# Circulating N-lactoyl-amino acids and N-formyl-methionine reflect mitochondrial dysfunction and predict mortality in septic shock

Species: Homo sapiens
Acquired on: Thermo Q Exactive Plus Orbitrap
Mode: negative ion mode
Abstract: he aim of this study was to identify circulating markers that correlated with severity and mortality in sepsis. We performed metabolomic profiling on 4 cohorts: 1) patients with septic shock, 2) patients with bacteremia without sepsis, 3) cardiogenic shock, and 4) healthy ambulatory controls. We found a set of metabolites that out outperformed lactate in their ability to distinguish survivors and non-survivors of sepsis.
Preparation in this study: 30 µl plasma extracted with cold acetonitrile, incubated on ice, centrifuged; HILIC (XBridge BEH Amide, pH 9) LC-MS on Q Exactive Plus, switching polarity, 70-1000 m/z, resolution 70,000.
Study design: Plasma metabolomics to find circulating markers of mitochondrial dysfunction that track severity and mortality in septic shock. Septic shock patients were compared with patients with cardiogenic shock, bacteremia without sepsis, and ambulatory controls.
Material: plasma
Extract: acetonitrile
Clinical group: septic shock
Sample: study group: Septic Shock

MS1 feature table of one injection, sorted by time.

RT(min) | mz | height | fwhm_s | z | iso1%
6.46 | 100.986 | 5.9e5 | 5 | - | -
6.46 | 353.149 | 5.7e5 | 12 | - | -
6.46 | 185.076 | 4.0e5 | 11 | - | -
6.46 | 413.171 | 2.8e5 | 11 | - | -
6.46 | 105.038 | 2.4e5 | 24 | - | -
6.46 | 229.094 | 1.7e5 | 13 | - | -
6.46 | 171.041 | 1.6e5 | 7 | - | -
6.46 | 325.114 | 1.3e5 | 5 | - | -
6.46 | 416.145 | 1.1e5 | 6 | - | -
6.46 | 285.989 | 1.1e5 | 10 | - | -
6.46 | 508.218 | 9.8e4 | 11 | - | -
6.46 | 435.153 | 7.6e4 | 13 | - | -
6.46 | 335.139 | 7.5e4 | 10 | - | -
6.46 | 352.146 | 7.0e4 | 12 | - | -
6.46 | 123.048 | 5.8e4 | 19 | - | -
6.46 | 149.055 | 5.8e4 | 17 | - | -
6.48 | 116.929 | 4.0e5 | 17 | - | -
6.48 | 194.906 | 2.5e5 | 10 | - | -
6.48 | 147.041 | 1.4e5 | 6 | - | -
6.48 | 114.980 | 5.2e4 | 14 | - | -
6.50 | 83.025 | 7.5e5 | 10 | - | -
6.50 | 344.006 | 5.6e5 | 6 | - | -
6.50 | 318.020 | 1.4e5 | 5 | - | -
6.52 | 114.933 | 4.5e5 | 7 | - | -
6.52 | 274.105 | 3.1e5 | 6 | - | -
6.54 | 200.945 | 1.0e6 | 11 | - | -
6.54 | 458.803 | 1.5e5 | 5 | - | -
6.54 | 394.006 | 1.5e5 | 5 | - | -
6.54 | 433.002 | 1.2e5 | 10 | - | -
6.54 | 180.942 | 8.5e4 | 5 | - | -
6.54 | 161.948 | 7.2e4 | 5 | - | -
6.54 | 157.087 | 5.5e4 | 16 | - | -
6.56 | 456.808 | 1.0e6 | 5 | - | -
6.56 | 79.957 | 9.6e5 | 5 | - | -
6.56 | 254.894 | 6.9e5 | 5 | - | -
6.56 | 238.891 | 6.3e5 | 8 | - | -
6.56 | 218.905 | 6.2e5 | 5 | - | -
6.56 | 576.757 | 5.9e5 | 5 | - | -
6.56 | 314.877 | 5.5e5 | 5 | - | -
6.56 | 236.884 | 5.2e5 | 5 | - | -
6.56 | 411.020 | 4.8e5 | 6 | 1 | 16
6.56 | 434.826 | 3.9e5 | 5 | - | -
6.56 | 232.883 | 2.6e5 | 6 | - | -
6.56 | 198.919 | 2.4e5 | 5 | - | -
6.56 | 696.707 | 2.3e5 | 5 | - | -
6.56 | 632.205 | 2.3e5 | 5 | - | -
6.56 | 338.854 | 2.3e5 | 5 | - | -
6.56 | 178.913 | 2.0e5 | 5 | - | -
6.56 | 236.078 | 1.8e5 | 8 | - | -
6.56 | 472.782 | 1.6e5 | 6 | - | -
6.56 | 120.938 | 1.5e5 | 7 | - | -
6.56 | 352.833 | 1.5e5 | 6 | - | -
6.56 | 134.916 | 1.3e5 | 7 | - | -
6.56 | 210.905 | 1.2e5 | 5 | - | -
6.56 | 816.655 | 1.1e5 | 5 | - | -
6.56 | 136.953 | 1.1e5 | 6 | - | -
6.56 | 314.864 | 1.0e5 | 5 | - | -
6.56 | 508.987 | 1.0e5 | 5 | - | -
6.56 | 217.909 | 9.5e4 | 5 | - | -
6.56 | 100.960 | 9.2e4 | 5 | - | -
6.56 | 218.914 | 8.5e4 | 5 | - | -
6.56 | 81.953 | 8.4e4 | 5 | - | -
6.56 | 530.970 | 6.3e4 | 6 | - | -
6.56 | 100.004 | 6.1e4 | 22 | - | -
6.58 | 227.104 | 1.3e5 | 6 | - | -
6.58 | 374.815 | 6.5e4 | 6 | - | -
6.58 | 494.765 | 5.3e4 | 6 | - | -
6.58 | 136.991 | 5.2e4 | 17 | - | -
6.60 | 156.991 | 7.8e5 | 7 | - | -
6.60 | 293.019 | 7.5e5 | 5 | - | -
6.60 | 260.873 | 4.9e5 | 8 | - | -
6.60 | 358.841 | 2.9e5 | 7 | - | -
6.60 | 380.823 | 2.1e5 | 5 | - | -
6.60 | 478.790 | 1.9e5 | 7 | - | -
6.60 | 230.031 | 1.9e5 | 6 | - | -
6.60 | 276.847 | 9.5e4 | 7 | - | -
6.60 | 544.736 | 8.1e4 | 7 | - | -
6.60 | 254.866 | 6.8e4 | 7 | - | -
6.60 | 522.754 | 6.3e4 | 7 | - | -
6.60 | 142.051 | 5.6e4 | 11 | - | -
6.62 | 149.009 | 1.2e6 | 7 | - | -
6.62 | 101.061 | 8.9e5 | 17 | - | -
6.62 | 166.015 | 7.6e5 | 6 | 1 | 7
6.62 | 122.025 | 4.3e5 | 6 | - | -
6.62 | 190.036 | 3.6e5 | 7 | - | -
6.62 | 223.969 | 2.2e5 | 6 | - | -
6.62 | 313.004 | 2.1e5 | 4 | - | -
6.62 | 246.981 | 2.0e5 | 5 | - | -
6.62 | 240.938 | 1.9e5 | 5 | - | -
6.62 | 342.876 | 1.8e5 | 5 | - | -
6.62 | 248.023 | 1.5e5 | 6 | - | -
6.62 | 192.023 | 9.5e4 | 5 | - | -
6.62 | 216.919 | 8.7e4 | 8 | - | -
6.62 | 454.984 | 6.3e4 | 8 | - | -
6.62 | 200.987 | 6.0e4 | 8 | - | -
6.62 | 484.807 | 5.7e4 | 7 | - | -
6.64 | 175.025 | 5.7e5 | 5 | - | -
6.64 | 163.025 | 3.7e5 | 7 | - | -
6.64 | 203.068 | 2.3e5 | 6 | - | -
6.64 | 373.010 | 2.2e5 | 7 | - | -
6.64 | 135.027 | 2.1e5 | 6 | - | -
6.64 | 145.014 | 1.2e5 | 6 | - | -
6.64 | 240.001 | 1.1e5 | 5 | - | -
6.64 | 99.009 | 9.3e4 | 18 | - | -
6.64 | 190.018 | 7.8e4 | 5 | - | -
6.64 | 143.916 | 6.0e4 | 13 | - | -
6.64 | 165.019 | 5.6e4 | 5 | - | -
6.66 | 157.123 | 9.7e4 | 25 | - | -
6.68 | 405.028 | 4.4e5 | 5 | - | -
6.70 | 913.211 | 1.2e6 | 6 | 1 | 39
6.70 | 347.003 | 4.9e5 | 19 | - | -
6.70 | 935.194 | 2.2e5 | 10 | - | -
6.70 | 348.999 | 1.8e5 | 21 | - | -
6.72 | 721.068 | 1.2e6 | 5 | - | -
6.72 | 164.510 | 1.1e6 | 6 | - | -
6.72 | 187.072 | 1.0e6 | 5 | - | -
6.72 | 143.082 | 9.0e5 | 6 | - | -
6.72 | 88.040 | 8.7e5 | 7 | - | -
6.72 | 159.114 | 8.0e5 | 6 | - | -
6.72 | 643.104 | 7.2e5 | 10 | 1 | 18
6.72 | 426.997 | 7.2e5 | 6 | - | -
6.72 | 292.101 | 6.2e5 | 6 | - | -
6.72 | 989.104 | 6.2e5 | 5 | - | -
6.72 | 77.298 | 5.4e5 | 6 | - | -
6.72 | 203.104 | 5.4e5 | 6 | - | -
6.72 | 114.056 | 5.2e5 | 7 | - | -
6.72 | 288.391 | 5.1e5 | 8 | - | -
6.72 | 157.098 | 4.8e5 | 5 | - | -
6.72 | 86.025 | 4.0e5 | 6 | - | -
6.72 | 625.114 | 4.0e5 | 5 | - | -
6.72 | 369.060 | 3.5e5 | 8 | - | -
6.72 | 215.067 | 3.1e5 | 9 | - | -
6.72 | 73.232 | 2.8e5 | 3 | - | -
6.72 | 73.023 | 2.8e5 | 5 | - | -
6.72 | 101.048 | 2.5e5 | 6 | - | -
6.72 | 201.088 | 2.3e5 | 5 | - | -
6.72 | 123.545 | 2.0e5 | 7 | - | -
6.72 | 150.056 | 1.5e5 | 32 | - | -
6.72 | 116.072 | 1.3e5 | 63 | - | -
6.72 | 116.035 | 1.3e5 | 8 | - | -
6.74 | 165.009 | 1.0e6 | 6 | 2 | 16
6.74 | 288.395 | 8.2e5 | 8 | - | -
6.74 | 293.811 | 8.2e5 | 8 | - | -
6.74 | 340.022 | 6.3e5 | 5 | - | -
6.74 | 82.259 | 4.4e5 | 5 | - | -
6.74 | 681.049 | 4.1e5 | 5 | - | -
6.74 | 168.006 | 4.0e5 | 5 | - | -
6.74 | 169.977 | 3.5e5 | 6 | - | -
6.74 | 366.986 | 3.3e5 | 5 | - | -
6.74 | 337.021 | 3.1e5 | 6 | - | -
6.74 | 166.510 | 2.8e5 | 6 | - | -
6.74 | 505.040 | 2.5e5 | 6 | - | -
6.74 | 284.032 | 1.9e5 | 5 | - | -
6.74 | 244.001 | 1.5e5 | 3 | - | -
6.74 | 229.083 | 1.3e5 | 7 | - | -
6.74 | 129.067 | 1.2e5 | 8 | - | -
6.76 | 74.025 | 1.2e5 | 8 | - | -
6.76 | 290.947 | 1.1e5 | 12 | - | -
6.76 | 126.017 | 1.1e5 | 219 | - | -
6.76 | 174.041 | 1.1e5 | 13 | - | -
6.78 | 111.009 | 6.2e5 | 3 | - | -
6.78 | 403.100 | 3.2e5 | 7 | - | -
6.78 | 176.002 | 2.6e5 | 7 | - | -
6.78 | 78.959 | 2.4e5 | 10 | - | -
6.78 | 237.007 | 2.1e5 | 8 | - | -
6.78 | 379.069 | 1.4e5 | 6 | - | -
6.80 | 397.079 | 9.5e5 | 8 | 1 | 11
6.80 | 165.040 | 5.3e5 | 165 | - | -
6.80 | 396.083 | 2.7e5 | 6 | - | -
6.80 | 636.085 | 1.2e5 | 12 | 1 | 31
6.80 | 391.057 | 7.6e4 | 6 | - | -
6.82 | 391.009 | 2.6e5 | 16 | - | -
6.82 | 219.015 | 1.2e5 | 7 | - | -
6.82 | 207.015 | 8.5e4 | 21 | - | -
6.82 | 606.160 | 8.3e4 | 8 | - | -
6.82 | 385.090 | 7.3e4 | 5 | - | -
6.82 | 118.999 | 6.6e4 | 21 | - | -
6.82 | 127.001 | 6.1e4 | 30 | - | -
6.82 | 427.053 | 6.1e4 | 14 | - | -
6.82 | 607.133 | 5.8e4 | 6 | - | -
6.82 | 957.174 | 5.7e4 | 9 | - | -
6.84 | 101.061 | 9.9e5 | 95 | 1 | 7
6.84 | 307.078 | 4.3e5 | 5 | 1 | 10
6.84 | 331.079 | 1.1e5 | 5 | - | -
6.84 | 411.032 | 1.1e5 | 9 | - | -
6.84 | 627.138 | 9.6e4 | 15 | 1 | 49
6.84 | 235.046 | 7.9e4 | 7 | - | -
6.84 | 250.987 | 7.9e4 | 8 | - | -
6.84 | 266.088 | 6.4e4 | 6 | - | -
6.84 | 137.036 | 6.2e4 | 107 | - | -
6.84 | 143.035 | 6.1e4 | 106 | - | -
6.84 | 337.041 | 6.1e4 | 12 | - | -
6.84 | 192.468 | 6.0e4 | 19 | - | -
6.85 | 103.040 | 1.2e6 | 13 | 1 | 6
6.85 | 83.025 | 7.8e5 | 145 | 1 | 6
6.85 | 305.063 | 3.0e5 | 6 | - | -
6.85 | 117.019 | 2.4e5 | 47 | - | -
6.85 | 154.999 | 9.7e4 | 19 | - | -
6.85 | 130.087 | 9.0e4 | 54 | - | -
6.85 | 703.033 | 6.2e4 | 17 | - | -
6.85 | 141.011 | 5.6e4 | 7 | - | -
6.85 | 189.588 | 5.1e4 | 20 | - | -
6.87 | 294.993 | 4.7e5 | 17 | - | -
6.87 | 91.030 | 2.6e5 | 26 | - | -
6.87 | 122.025 | 1.8e5 | 72 | - | -
6.87 | 146.046 | 1.8e5 | 131 | - | -
6.87 | 272.071 | 1.7e5 | 20 | - | -
6.87 | 665.085 | 1.4e5 | 17 | - | -
6.87 | 401.070 | 1.3e5 | 6 | - | -
6.87 | 291.254 | 7.5e4 | 12 | - | -
6.87 | 118.942 | 7.0e4 | 72 | - | -
6.89 | 449.153 | 7.1e5 | 5 | 1 | 17
6.89 | 85.030 | 4.2e5 | 40 | - | -
6.89 | 191.013 | 3.4e5 | 19 | - | -
6.89 | 433.014 | 2.3e5 | 20 | 1 | 14
6.89 | 293.998 | 1.0e5 | 19 | - | -
6.89 | 224.073 | 8.7e4 | 5 | - | -
6.89 | 190.934 | 8.5e4 | 8 | - | -
6.89 | 351.021 | 7.2e4 | 19 | - | -
6.89 | 191.037 | 6.7e4 | 8 | - | -
6.89 | 199.170 | 6.1e4 | 56 | - | -
6.89 | 90.028 | 5.8e4 | 461 | - | -
6.91 | 119.035 | 7.5e5 | 459 | - | -
6.91 | 88.988 | 4.3e5 | 7 | - | -
6.91 | 191.106 | 1.2e5 | 7 | - | -
6.93 | 147.030 | 1.2e6 | 136 | 1 | 6
6.93 | 335.047 | 3.8e5 | 21 | 1 | 15
6.93 | 190.931 | 1.3e5 | 8 | - | -
6.93 | 335.158 | 1.1e5 | 5 | - | -
6.93 | 261.073 | 7.9e4 | 19 | - | -
6.93 | 143.108 | 7.1e4 | 283 | - | -
6.95 | 293.135 | 1.1e5 | 9 | - | -
6.95 | 373.003 | 6.5e4 | 19 | - | -
6.95 | 687.068 | 5.8e4 | 14 | - | -
6.97 | 88.988 | 4.4e5 | 6 | - | -
6.97 | 196.976 | 2.7e5 | 6 | - | -
6.97 | 381.048 | 1.8e5 | 6 | - | -
6.97 | 357.029 | 1.5e5 | 24 | - | -
6.97 | 341.012 | 8.8e4 | 6 | - | -
6.97 | 247.057 | 8.5e4 | 8 | - | -
6.97 | 277.050 | 8.5e4 | 7 | - | -
6.97 | 106.059 | 5.2e4 | 464 | - | -
6.99 | 113.024 | 1.4e5 | 228 | - | -
6.99 | 96.009 | 1.3e5 | 18 | - | -
6.99 | 143.916 | 1.1e5 | 26 | - | -
6.99 | 439.033 | 6.5e4 | 14 | - | -
6.99 | 470.971 | 5.0e4 | 22 | - | -
7.01 | 342.000 | 5.7e5 | 23 | - | -
7.01 | 455.007 | 6.9e4 | 22 | - | -
7.01 | 425.998 | 6.8e4 | 23 | - | -
7.01 | 191.050 | 5.8e4 | 8 | - | -
7.03 | 91.030 | 2.6e5 | 15 | - | -
7.03 | 299.025 | 1.4e5 | 18 | - | -
7.03 | 448.990 | 1.4e5 | 20 | - | -
7.03 | 88.041 | 1.2e5 | 134 | - | -
7.05 | 129.019 | 9.4e5 | 121 | - | -
7.05 | 87.009 | 6.5e5 | 171 | 1 | 5
7.05 | 112.052 | 2.0e5 | 232 | - | -
7.05 | 307.152 | 1.0e5 | 7 | - | -
7.05 | 569.054 | 5.7e4 | 10 | - | -
7.05 | 591.037 | 4.9e4 | 7 | - | -
7.07 | 133.014 | 9.2e5 | 72 | - | -
7.07 | 260.999 | 4.6e5 | 22 | 1 | 8
7.07 | 120.012 | 3.9e5 | 21 | - | -
7.07 | 166.015 | 3.1e5 | 47 | - | -
7.07 | 248.023 | 1.2e5 | 31 | - | -
7.07 | 411.043 | 1.1e5 | 67 | - | -
7.07 | 99.009 | 8.8e4 | 239 | - | -
7.07 | 358.976 | 8.5e4 | 32 | - | -
7.07 | 117.016 | 7.7e4 | 63 | - | -
7.07 | 413.033 | 5.8e4 | 11 | - | -
7.07 | 553.090 | 5.2e4 | 9 | - | -
7.07 | 74.007 | 5.1e4 | 18 | - | -
7.07 | 575.071 | 4.7e4 | 9 | - | -
7.09 | 343.003 | 1.2e5 | 15 | - | -
7.09 | 300.991 | 1.1e5 | 21 | - | -
7.09 | 253.032 | 9.3e4 | 23 | - | -
7.09 | 151.984 | 8.7e4 | 18 | - | -
7.09 | 336.994 | 7.7e4 | 10 | - | -
7.09 | 283.264 | 7.3e4 | 237 | - | -
7.09 | 204.033 | 7.1e4 | 25 | - | -
7.09 | 276.973 | 6.3e4 | 19 | - | -
7.09 | 380.958 | 5.1e4 | 34 | - | -
7.11 | 320.062 | 4.5e5 | 5 | 1 | 14
7.11 | 302.052 | 1.5e5 | 5 | - | -
7.11 | 240.015 | 5.7e4 | 19 | - | -
7.15 | 203.068 | 7.5e4 | 121 | - | -
7.15 | 349.089 | 5.5e4 | 6 | - | -
7.17 | 221.060 | 4.2e5 | 12 | 1 | 7
7.17 | 101.025 | 4.0e5 | 9 | - | -
7.17 | 177.040 | 7.7e4 | 121 | - | -
7.17 | 733.699 | 5.4e4 | 11 | 2 | 83
7.17 | 200.945 | 5.1e4 | 69 | - | -
7.20 | 722.708 | 3.1e5 | 10 | 2 | 72
7.20 | 243.042 | 5.7e4 | 12 | - | -
7.22 | 296.038 | 1.8e5 | 37 | - | -
7.22 | 240.001 | 1.1e5 | 37 | - | -
7.22 | 700.713 | 5.9e4 | 10 | 2 | 86
7.22 | 203.104 | 5.0e4 | 7 | - | -
7.24 | 230.080 | 1.5e5 | 10 | - | -
7.24 | 254.125 | 1.4e5 | 12 | - | -
7.24 | 398.147 | 6.9e4 | 10 | - | -
7.28 | 195.042 | 5.4e4 | 17 | - | -
7.30 | 101.025 | 4.0e5 | 110 | - | -
7.32 | 135.030 | 1.1e6 | 128 | - | -
7.34 | 195.060 | 5.4e4 | 42 | - | -
7.36 | 190.018 | 1.1e5 | 66 | - | -
7.36 | 130.023 | 6.1e4 | 112 | - | -
7.38 | 204.971 | 1.4e5 | 55 | - | -
7.40 | 145.014 | 1.3e5 | 119 | - | -
7.40 | 286.974 | 6.8e4 | 55 | - | -
7.42 | 91.030 | 2.2e5 | 22 | - | -
7.46 | 328.984 | 7.2e4 | 51 | - | -
7.46 | 274.141 | 6.1e4 | 10 | - | -
7.46 | 347.121 | 5.8e4 | 8 | - | -
7.48 | 78.959 | 7.5e5 | 49 | - | -
7.48 | 216.919 | 5.1e4 | 55 | - | -
7.50 | 246.981 | 2.1e5 | 56 | - | -
7.50 | 142.996 | 5.7e4 | 74 | - | -
7.52 | 220.945 | 9.3e4 | 57 | - | -
7.54 | 103.004 | 1.0e5 | 165 | - | -
7.54 | 262.955 | 8.8e4 | 55 | - | -
7.57 | 201.136 | 3.3e5 | 13 | 1 | 11
7.59 | 91.030 | 2.1e5 | 11 | - | -
7.65 | 305.023 | 5.3e4 | 55 | - | -
7.67 | 181.010 | 4.4e5 | 65 | - | -
7.67 | 100.986 | 2.1e5 | 314 | - | -
7.67 | 364.961 | 1.1e5 | 45 | - | -
7.67 | 223.020 | 1.1e5 | 65 | - | -
7.67 | 380.935 | 8.6e4 | 42 | - | -
7.67 | 433.026 | 6.1e4 | 50 | - | -
7.69 | 196.983 | 5.5e4 | 56 | - | -
7.71 | 200.955 | 7.8e4 | 49 | - | -
7.76 | 263.013 | 9.3e4 | 56 | - | -
7.78 | 78.959 | 7.8e5 | 52 | - | -
7.80 | 282.958 | 2.6e5 | 44 | - | -
7.84 | 314.906 | 8.4e4 | 42 | - | -
7.84 | 336.888 | 6.4e4 | 35 | - | -
7.84 | 320.914 | 5.5e4 | 42 | - | -
7.88 | 191.013 | 8.3e4 | 34 | - | -
7.88 | 118.952 | 6.4e4 | 51 | - | -
7.88 | 276.950 | 5.3e4 | 43 | - | -
7.91 | 178.973 | 7.0e5 | 50 | - | -
7.91 | 260.976 | 3.1e5 | 49 | 1 | 5
7.91 | 298.932 | 2.0e5 | 42 | - | -
7.91 | 200.986 | 1.1e5 | 39 | - | -
7.91 | 252.924 | 8.1e4 | 32 | - | -
7.91 | 114.980 | 6.3e4 | 266 | - | -
7.91 | 234.914 | 5.4e4 | 28 | - | -
7.93 | 174.947 | 3.9e5 | 34 | - | -
7.97 | 187.120 | 7.2e4 | 11 | - | -
7.99 | 213.086 | 7.5e4 | 47 | - | -
8.01 | 359.093 | 5.8e4 | 18 | - | -
8.03 | 375.067 | 1.7e5 | 18 | - | -
8.03 | 337.111 | 1.6e5 | 19 | - | -
8.03 | 391.041 | 1.2e5 | 19 | - | -
8.03 | 193.035 | 9.6e4 | 106 | - | -
8.03 | 178.059 | 5.3e4 | 18 | - | -
8.03 | 419.114 | 5.1e4 | 11 | - | -
8.03 | 397.049 | 4.9e4 | 11 | - | -
8.05 | 255.108 | 1.0e6 | 18 | 1 | 9
8.05 | 271.081 | 4.2e5 | 19 | 1 | 8
8.05 | 195.086 | 4.0e5 | 17 | 1 | 8
8.05 | 277.089 | 1.9e5 | 19 | 1 | 10
8.05 | 174.102 | 1.6e5 | 13 | - | -
8.05 | 451.201 | 1.2e5 | 13 | 1 | 17
8.05 | 445.193 | 1.2e5 | 12 | - | -
8.05 | 327.176 | 1.2e5 | 10 | - | -
8.05 | 489.157 | 9.5e4 | 13 | - | -
8.05 | 413.023 | 7.0e4 | 23 | - | -
8.05 | 565.292 | 6.3e4 | 9 | - | -
8.07 | 369.198 | 6.2e5 | 11 | 1 | 13
8.07 | 305.048 | 2.1e5 | 27 | - | -
8.07 | 156.078 | 1.4e5 | 15 | - | -
8.07 | 467.175 | 1.4e5 | 12 | 1 | 16
8.07 | 385.172 | 8.2e4 | 10 | - | -
8.07 | 216.135 | 7.7e4 | 12 | - | -
8.07 | 619.305 | 6.8e4 | 10 | - | -
8.09 | 347.216 | 3.5e5 | 11 | 1 | 13
8.09 | 521.328 | 1.8e5 | 10 | 1 | 23
8.09 | 309.037 | 7.1e4 | 19 | - | -
8.09 | 543.310 | 5.0e4 | 10 | - | -
8.11 | 94.981 | 6.4e5 | 77 | - | -
8.11 | 196.054 | 5.9e5 | 103 | - | -
8.11 | 293.063 | 5.5e5 | 19 | 1 | 6
8.11 | 189.125 | 1.2e5 | 11 | - | -
8.11 | 107.046 | 1.0e5 | 66 | - | -
8.11 | 173.097 | 7.0e4 | 12 | - | -
8.11 | 132.080 | 4.9e4 | 16 | - | -
8.13 | 103.040 | 1.0e6 | 60 | - | -
8.13 | 154.062 | 6.9e5 | 23 | - | -
8.13 | 293.176 | 1.6e5 | 292 | - | -
8.13 | 173.098 | 6.7e4 | 8 | - | -
8.13 | 147.041 | 5.5e4 | 19 | - | -
8.13 | 231.063 | 5.1e4 | 16 | - | -
8.15 | 91.030 | 2.2e5 | 37 | - | -
8.15 | 341.192 | 2.1e5 | 12 | 1 | 16
8.15 | 131.035 | 1.0e5 | 260 | - | -
8.15 | 325.162 | 7.1e4 | 12 | - | -
8.17 | 146.102 | 9.3e5 | 12 | 1 | 3
